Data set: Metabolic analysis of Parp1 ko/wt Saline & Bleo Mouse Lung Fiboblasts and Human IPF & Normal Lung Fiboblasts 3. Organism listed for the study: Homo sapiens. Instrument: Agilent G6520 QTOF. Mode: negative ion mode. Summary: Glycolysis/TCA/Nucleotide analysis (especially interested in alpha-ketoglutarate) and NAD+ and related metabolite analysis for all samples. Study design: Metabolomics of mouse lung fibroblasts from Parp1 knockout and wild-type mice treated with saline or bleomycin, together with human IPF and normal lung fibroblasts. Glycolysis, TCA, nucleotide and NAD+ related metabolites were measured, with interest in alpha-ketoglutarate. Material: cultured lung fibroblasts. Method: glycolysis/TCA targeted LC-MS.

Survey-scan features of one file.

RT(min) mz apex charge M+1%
1.04 121.030 1.4e3 - -
1.07 1008.013 1.5e3 - -
1.09 996.011 2.0e5 - -
1.09 982.995 2.1e4 - -
1.09 727.992 1.6e4 1 16
1.09 896.015 7.0e3 1 20
1.09 193.052 1.5e3 - -
1.09 796.021 1.4e3 - -
1.09 253.217 1.4e3 - -
1.20 996.011 2.7e5 1 24
1.20 982.996 3.1e4 1 18
1.20 727.993 2.2e4 - -
1.20 896.016 1.0e4 1 23
1.20 827.986 6.9e3 1 20
1.20 261.057 5.3e3 - -
1.20 581.956 4.7e3 - -
1.20 796.023 1.9e3 - -
1.20 357.928 1.7e3 - -
1.20 1008.008 1.6e3 - -
1.20 603.959 1.6e3 - -
1.20 978.975 1.5e3 - -
1.20 1046.013 1.5e3 - -
1.20 469.941 1.4e3 - -
1.20 113.021 1.4e3 - -
1.23 121.029 1.4e3 - -
1.33 248.040 1.3e3 - -
1.43 256.235 2.1e3 - -
1.67 409.310 1.3e3 - -
1.68 402.313 2.8e3 - -
1.68 393.275 1.8e3 - -
1.77 176.044 1.6e3 - -
1.78 193.053 1.8e3 - -
1.81 217.002 4.6e3 - -
1.83 134.893 7.3e3 - -
1.83 136.891 2.9e3 1 13
1.86 248.043 1.6e3 - -
1.88 1062.017 1.9e3 1 36
1.90 908.052 1.9e3 - -
1.90 274.052 1.5e3 - -
1.91 208.934 2.3e3 - -
2.00 172.957 2.0e3 - -
2.01 703.562 1.6e3 - -
2.03 297.048 1.3e3 - -
2.06 599.526 1.9e3 1 47
2.06 437.301 1.9e3 - -
2.08 421.153 1.5e3 - -
2.10 121.031 1.7e3 - -
2.11 402.312 3.6e3 - -
2.11 404.309 1.8e3 1 29
2.13 426.357 4.5e3 1 32
2.13 393.276 2.3e3 1 34
2.15 417.320 5.4e3 1 30
2.23 336.327 1.9e3 - -
2.28 242.176 1.8e3 - -
2.35 207.070 2.5e3 - -
2.38 239.059 2.7e4 1 23
2.38 165.040 2.0e4 1 15
2.38 223.028 2.0e4 - -
2.38 297.046 4.7e3 - -
2.38 149.009 4.4e3 1 15
2.38 224.028 4.0e3 - -
2.38 225.025 2.4e3 - -
2.38 298.047 1.7e3 - -
2.38 371.065 1.6e3 1 38
2.39 313.077 1.8e4 1 28
2.39 91.022 3.7e3 - -
2.41 121.030 1.5e3 - -
2.41 221.154 1.4e3 - -
2.43 211.133 3.3e3 - -
2.49 249.033 1.9e3 - -
2.51 728.995 2.3e3 - -
2.51 941.001 2.1e3 - -
2.53 390.827 1.8e3 - -
2.53 693.970 1.6e3 - -
2.53 1005.970 1.6e3 - -
2.54 424.789 1.5e3 - -
2.56 955.971 3.0e5 1 18
2.56 727.992 1.4e4 - -
2.56 855.976 8.6e3 1 19
2.56 896.015 4.8e3 1 21
2.56 827.985 4.1e3 1 21
2.56 581.957 3.5e3 - -
2.56 983.994 2.9e3 1 24
2.56 755.983 2.6e3 - -
2.56 715.971 1.9e3 - -
2.56 257.131 1.6e3 - -
2.56 388.830 1.6e3 - -
2.58 939.999 1.1e4 - -
2.58 150.931 1.3e3 - -
2.59 247.040 5.6e3 1 19
2.59 116.927 1.7e3 - -
2.61 393.095 4.1e3 1 21
2.61 411.105 1.9e3 - -
2.63 409.310 3.8e4 1 28
2.63 233.154 4.0e3 1 17
2.63 369.242 3.1e3 1 28
2.63 121.030 1.9e3 - -
2.64 235.180 3.1e3 - -
2.69 134.893 5.5e3 1 14
2.71 256.236 2.0e3 - -
